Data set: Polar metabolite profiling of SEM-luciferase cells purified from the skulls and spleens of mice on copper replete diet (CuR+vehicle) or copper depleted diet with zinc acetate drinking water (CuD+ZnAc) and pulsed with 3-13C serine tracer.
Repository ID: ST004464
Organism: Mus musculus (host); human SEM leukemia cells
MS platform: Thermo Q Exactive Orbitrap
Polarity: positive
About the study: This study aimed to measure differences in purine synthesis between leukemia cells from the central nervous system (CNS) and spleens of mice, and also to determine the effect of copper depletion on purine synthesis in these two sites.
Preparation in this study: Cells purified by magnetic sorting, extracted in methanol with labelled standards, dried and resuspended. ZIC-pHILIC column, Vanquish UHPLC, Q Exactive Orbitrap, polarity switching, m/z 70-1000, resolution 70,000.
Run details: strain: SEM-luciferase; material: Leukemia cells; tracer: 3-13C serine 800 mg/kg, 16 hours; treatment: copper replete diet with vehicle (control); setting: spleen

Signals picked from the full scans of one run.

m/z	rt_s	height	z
258.072	191	3.4e5	-
203.102	191	3.2e5	-
366.281	191	2.4e5	-
256.221	191	2.2e5	-
89.842	191	2.1e5	-
294.106	191	1.9e5	-
204.085	191	1.9e5	-
182.164	191	1.8e5	-
172.096	191	1.8e5	-
349.167	191	1.8e5	-
101.070	192	1.3e6	-
137.082	192	1.0e6	-
97.076	192	8.8e5	-
197.127	192	8.6e5	-
122.071	192	8.1e5	-
198.086	192	5.7e5	-
145.096	192	3.0e5	-
168.011	192	2.9e5	-
222.119	192	2.1e5	-
855.543	192	1.8e5	-
85.076	193	1.0e6	-
98.071	193	9.9e5	-
247.082	193	2.6e5	-
87.287	193	1.7e5	-
345.215	193	1.6e5	-
817.901	195	8.1e5	-
150.054	195	1.9e5	-
442.011	196	7.2e5	-
219.131	196	3.5e5	-
313.131	197	2.7e5	-
130.049	197	1.7e5	-
184.096	198	4.4e5	-
95.060	198	2.7e5	-
394.267	198	2.4e5	-
694.387	198	2.1e5	-
239.123	198	1.8e5	-
308.267	198	1.8e5	-
163.075	198	1.8e5	-
658.475	198	1.4e5	-
131.033	199	4.8e5	-
424.340	199	1.9e5	-
258.162	199	1.5e5	-
220.126	199	1.3e5	-
171.076	200	2.0e5	-
242.207	200	1.9e5	-
289.210	200	1.7e5	-
558.315	200	1.7e5	-
90.054	200	1.5e5	-
78.174	200	1.1e5	-
270.095	201	4.6e5	-
155.106	201	1.8e5	-
396.309	201	1.6e5	-
379.229	203	2.2e5	-
606.334	203	2.0e5	-
427.364	203	1.7e5	-
283.180	203	1.6e5	-
357.219	203	1.6e5	-
336.009	203	1.5e5	-
240.191	203	1.4e5	-
264.071	204	1.8e5	-
693.375	204	1.5e5	-
533.353	205	1.7e5	-
751.514	205	1.6e5	-
220.140	206	3.1e5	-
280.153	206	2.7e5	-
350.289	206	2.1e5	-
649.349	206	1.7e5	-
355.323	206	1.7e5	-
132.065	206	1.5e5	-
153.065	206	1.4e5	-
378.150	206	1.3e5	-
215.136	207	5.5e5	-
605.322	207	2.4e5	-
344.263	207	1.7e5	-
584.321	207	1.6e5	-
192.137	207	1.5e5	-
137.045	208	1.6e6	-
126.066	208	4.4e5	-
127.086	208	4.2e5	-
242.153	208	3.7e5	-
181.158	208	1.3e5	-
73.076	209	1.6e6	-
255.037	209	1.2e6	-
112.086	209	6.7e5	-
140.081	209	4.4e5	-
239.171	209	3.7e5	-
114.054	209	2.0e5	-
123.080	209	1.9e5	-
417.975	209	1.9e5	-
380.945	209	1.8e5	-
227.172	209	1.8e5	-
381.152	209	1.7e5	-
85.028	209	1.7e5	-
109.101	209	1.5e5	-
269.203	211	2.2e5	-
459.041	211	2.2e5	-
136.111	211	1.8e5	-
316.234	211	1.6e5	-
87.510	211	1.1e5	-
97.076	212	6.2e5	-
427.048	212	4.9e5	-
137.082	212	4.1e5	-
327.187	212	3.2e5	-
389.238	212	2.7e5	-
170.091	212	2.3e5	-
191.142	212	1.5e5	-
120.065	212	1.4e5	-
172.060	213	3.3e5	-
304.288	213	2.0e5	-
371.208	213	2.0e5	-
869.915	213	1.9e5	-
333.285	213	1.7e5	-
202.106	214	7.5e5	-
295.142	214	1.9e5	-
207.015	214	1.8e5	-
299.150	214	1.8e5	-
229.150	215	1.2e6	-
253.098	215	1.1e6	-
150.112	215	8.9e5	-
336.009	215	1.7e5	-
238.085	215	1.4e5	-
312.179	215	1.3e5	-
150.127	215	1.2e5	-
369.332	216	4.3e5	-
270.053	216	3.0e5	-
413.946	216	2.7e5	-
230.170	216	2.4e5	-
421.312	216	1.8e5	-
285.196	216	1.6e5	-
258.162	216	1.4e5	-
205.084	217	4.4e5	-
194.117	217	1.9e5	-
283.180	217	1.7e5	-
165.017	217	1.6e5	-
166.077	219	3.0e5	-
72.080	219	1.5e5	-
230.153	220	2.0e5	-
95.060	220	1.5e5	-
111.055	220	1.2e5	-
289.210	220	1.2e5	-
143.081	221	1.4e6	-
192.137	221	1.5e5	-
139.052	221	1.3e5	-
166.078	222	5.8e5	-
246.127	222	4.3e5	-
138.054	222	2.1e5	-
355.323	222	2.0e5	-
413.938	222	1.7e5	-
362.141	222	1.5e5	-
137.065	223	3.8e5	-
146.117	223	3.5e5	-
414.020	223	3.4e5	-
593.995	223	2.9e5	-
154.049	223	2.8e5	-
255.200	223	2.1e5	-
75.099	223	2.0e5	-
506.224	223	1.8e5	-
380.318	223	1.6e5	-
658.475	223	1.3e5	-
105.069	223	1.2e5	-
87.062	223	1.1e5	-
131.049	224	4.1e5	-
158.117	224	3.3e5	-
158.096	224	2.1e5	-
166.142	224	1.9e5	-
117.102	224	1.8e5	-
171.102	224	1.3e5	-
87.509	224	1.1e5	-
118.065	226	1.6e6	-
111.081	226	6.0e5	-
419.292	226	4.9e5	-
120.115	226	1.6e5	-
707.507	226	1.6e5	-
84.396	226	1.2e5	-
121.086	226	1.1e5	-
126.100	227	1.0e6	-
166.093	227	6.3e5	-
120.085	227	4.3e5	-
226.079	227	2.4e5	-
166.028	227	2.1e5	-
166.072	228	1.8e5	-
251.179	228	1.7e5	-
186.148	228	1.6e5	-
227.099	228	1.3e5	-
334.099	229	4.3e5	-
121.077	229	3.1e5	-
91.054	229	2.1e5	-
77.038	229	1.6e5	-
149.059	230	9.5e5	-
144.080	230	6.7e5	-
166.091	230	4.2e5	-
120.084	230	3.6e5	-
112.039	230	2.4e5	-
152.107	230	2.3e5	-
120.074	230	2.1e5	-
166.097	230	1.7e5	-
87.510	230	1.1e5	-
175.109	231	1.5e6	-
562.024	231	4.5e5	-
118.088	231	2.9e5	-
179.063	231	1.8e5	-
103.054	232	1.6e6	1
262.157	232	1.5e6	-
128.101	232	7.6e5	-
207.111	232	3.9e5	-
454.108	232	3.4e5	-
468.360	232	2.0e5	-
119.068	232	1.9e5	-
190.085	234	7.7e5	-
167.083	234	3.1e5	-
145.096	234	2.6e5	-
282.269	234	2.3e5	-
122.071	234	1.8e5	-
210.041	234	1.8e5	-
295.142	234	1.6e5	-
91.713	234	1.4e5	-
502.214	234	1.2e5	-
203.102	234	1.2e5	-
298.085	234	1.2e5	-
199.115	234	1.1e5	-
284.285	235	2.7e5	-
166.078	236	6.6e5	-
120.076	236	4.6e5	-
168.089	236	3.3e5	-
107.049	236	2.8e5	-
413.938	236	1.9e5	-
166.144	236	1.8e5	-
461.181	236	1.7e5	-
148.075	236	1.7e5	-
370.336	236	1.5e5	-
414.213	236	1.5e5	-
206.064	236	1.5e5	-
120.044	237	3.3e5	-
255.122	237	1.9e5	-
324.275	237	1.7e5	-
163.147	237	1.4e5	-
815.602	237	1.4e5	-
561.296	237	1.3e5	-
497.313	237	1.3e5	-
157.060	237	1.3e5	-
336.009	237	1.2e5	-
773.555	237	1.0e5	-
512.383	238	1.7e5	-
362.141	238	1.7e5	-
295.215	238	1.3e5	-
121.064	239	1.3e5	-
333.285	239	1.2e5	-
166.093	240	3.9e5	-
120.085	240	3.1e5	-
263.160	240	2.0e5	-
112.075	240	1.6e5	-
254.118	242	9.6e5	-
253.111	242	2.0e5	-
168.065	242	1.5e5	-
173.132	242	1.2e5	-
228.228	242	1.1e5	-
285.084	243	5.3e5	-
217.067	244	1.6e5	-
420.296	244	1.3e5	-
858.571	244	1.2e5	-
85.028	245	3.6e5	-
310.298	245	2.6e5	-
256.257	245	2.6e5	-
354.988	245	1.5e5	-
869.915	245	1.5e5	-
506.224	245	1.2e5	-
150.127	245	1.0e5	-
556.408	245	1.0e5	-
338.020	245	9.7e4	-
395.973	246	1.6e5	-
159.156	246	1.4e5	-
435.913	246	1.4e5	-
366.354	246	1.4e5	-
327.187	246	1.2e5	-
328.991	246	1.2e5	-
781.525	246	1.0e5	-
527.401	246	1.0e5	-
89.997	247	8.8e5	-
813.943	247	7.3e5	-
414.208	247	1.9e5	-
103.500	247	1.8e5	-
354.970	247	1.5e5	-
256.091	247	1.4e5	-
433.258	247	1.0e5	-
255.037	248	1.3e6	-
379.953	248	3.2e5	-
148.096	248	2.8e5	-
267.187	248	2.3e5	-
472.245	248	2.1e5	-
228.094	250	6.7e5	-
414.006	250	6.0e5	-
182.164	250	1.2e5	-
183.075	250	1.0e5	-
85.028	251	5.6e5	-
132.096	251	3.1e5	-
255.085	251	1.3e5	-
201.086	252	3.4e5	-
142.062	252	2.5e5	-
350.141	252	1.4e5	-
297.231	252	1.3e5	-
370.335	252	1.2e5	-
413.954	253	1.0e6	-
90.107	253	1.9e5	-
299.150	253	1.6e5	-
144.174	253	1.3e5	-
490.101	253	1.2e5	-
702.504	253	1.1e5	-
258.162	253	1.1e5	-
525.340	253	1.1e5	-
413.960	254	9.2e5	-
115.086	254	1.5e5	-
165.017	254	1.5e5	-
295.215	254	1.4e5	-
85.028	255	1.0e6	-
205.118	255	5.9e5	-
162.112	255	2.7e5	-
417.974	255	2.4e5	-
174.112	255	9.6e4	-
136.075	256	1.1e5	-
136.039	258	2.8e5	-
461.181	258	1.4e5	-
356.263	258	1.2e5	-
103.955	258	1.2e5	-
419.091	258	1.1e5	-
276.171	258	1.0e5	-
204.111	259	1.6e6	-
146.980	259	1.2e6	-
173.091	259	1.0e6	-
204.108	259	7.8e5	-
89.995	259	7.4e5	-
204.042	259	5.4e5	-
413.946	259	4.2e5	-
239.134	259	3.4e5	-
340.332	259	2.9e5	-
396.958	259	2.4e5	-
156.065	259	2.2e5	-
413.756	259	2.1e5	-
90.217	259	1.4e5	-
144.101	260	1.5e6	-
205.118	260	6.5e5	-
204.197	260	4.0e5	-
102.091	260	3.2e5	-
204.140	260	2.8e5	-
380.945	260	2.3e5	-
207.129	260	2.2e5	-
814.941	260	2.0e5	-
136.111	260	1.6e5	-
194.117	260	1.5e5	-
179.063	260	1.3e5	-
204.137	261	5.1e5	-
204.103	261	3.8e5	-
283.069	261	2.3e5	-
238.085	261	1.4e5	-
116.143	261	1.2e5	-
85.028	262	1.2e6	-
173.128	262	4.4e5	-
132.065	262	1.9e5	-
219.053	262	1.9e5	-
174.075	262	1.5e5	-
271.087	262	1.4e5	-
472.245	262	1.4e5	-
354.970	262	1.4e5	-
326.994	262	1.4e5	-
182.190	262	1.2e5	-
145.049	263	6.0e5	-
138.121	263	2.9e5	-
529.043	263	2.8e5	-
142.122	263	1.4e5	-
205.118	265	8.0e5	-
869.916	265	2.2e5	-
171.076	265	2.1e5	-
692.372	265	1.3e5	-
150.112	265	1.3e5	-
85.028	266	9.9e5	-
202.070	266	6.1e5	-
141.065	266	2.8e5	-
215.064	266	1.9e5	-
299.150	266	1.4e5	-
187.107	267	2.5e5	-
435.913	267	1.6e5	-
228.228	267	1.6e5	-
421.312	267	1.3e5	-
271.030	268	6.5e5	-
209.090	268	5.0e5	-
345.070	268	4.8e5	-
132.096	268	4.7e5	-
398.955	268	4.6e5	-
133.098	268	3.9e5	-
696.987	268	3.6e5	-
114.054	268	2.9e5	-
725.997	268	2.7e5	-
142.049	268	2.3e5	-
132.108	268	2.3e5	-
136.021	268	2.1e5	-
122.071	268	2.1e5	-
221.089	268	2.0e5	-
171.185	268	2.0e5	-
158.080	268	1.9e5	-
97.076	268	1.7e5	-
84.620	268	1.2e5	-
